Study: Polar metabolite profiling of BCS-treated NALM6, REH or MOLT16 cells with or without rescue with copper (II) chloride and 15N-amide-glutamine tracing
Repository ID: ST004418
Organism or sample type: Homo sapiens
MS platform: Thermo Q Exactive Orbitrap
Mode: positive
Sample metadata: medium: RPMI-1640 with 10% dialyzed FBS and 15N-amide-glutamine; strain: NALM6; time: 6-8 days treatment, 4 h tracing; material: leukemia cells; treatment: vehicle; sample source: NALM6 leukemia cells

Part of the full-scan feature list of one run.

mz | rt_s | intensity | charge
144.138 | 171 | 7.2e4 | -
749.577 | 171 | 5.6e4 | -
152.082 | 172 | 1.1e5 | -
396.197 | 172 | 6.9e4 | -
144.066 | 174 | 3.0e5 | -
192.069 | 174 | 2.9e5 | -
268.959 | 174 | 1.5e5 | -
89.071 | 174 | 1.3e5 | -
183.077 | 174 | 7.1e4 | -
337.102 | 174 | 6.7e4 | -
135.102 | 174 | 6.5e4 | -
238.089 | 174 | 6.2e4 | -
448.232 | 174 | 6.1e4 | -
332.330 | 175 | 2.7e5 | -
256.092 | 175 | 1.5e5 | -
475.073 | 175 | 1.4e5 | -
150.058 | 175 | 9.0e4 | -
151.087 | 175 | 8.9e4 | -
186.149 | 175 | 7.2e4 | -
102.055 | 177 | 3.7e5 | -
134.081 | 177 | 3.6e5 | -
227.066 | 177 | 2.1e5 | -
248.077 | 177 | 9.0e4 | -
250.071 | 177 | 6.4e4 | -
193.123 | 177 | 5.5e4 | -
355.062 | 178 | 2.7e5 | -
213.059 | 178 | 1.0e5 | -
90.055 | 178 | 9.0e4 | -
409.014 | 178 | 8.1e4 | -
315.173 | 178 | 7.4e4 | -
177.113 | 180 | 8.1e4 | -
164.082 | 180 | 6.4e4 | -
167.093 | 181 | 2.3e5 | -
188.128 | 181 | 1.3e5 | -
341.042 | 181 | 1.2e5 | -
234.076 | 181 | 1.1e5 | -
98.071 | 183 | 5.0e5 | -
246.169 | 183 | 3.4e5 | -
170.118 | 183 | 3.0e5 | -
103.087 | 183 | 2.2e5 | -
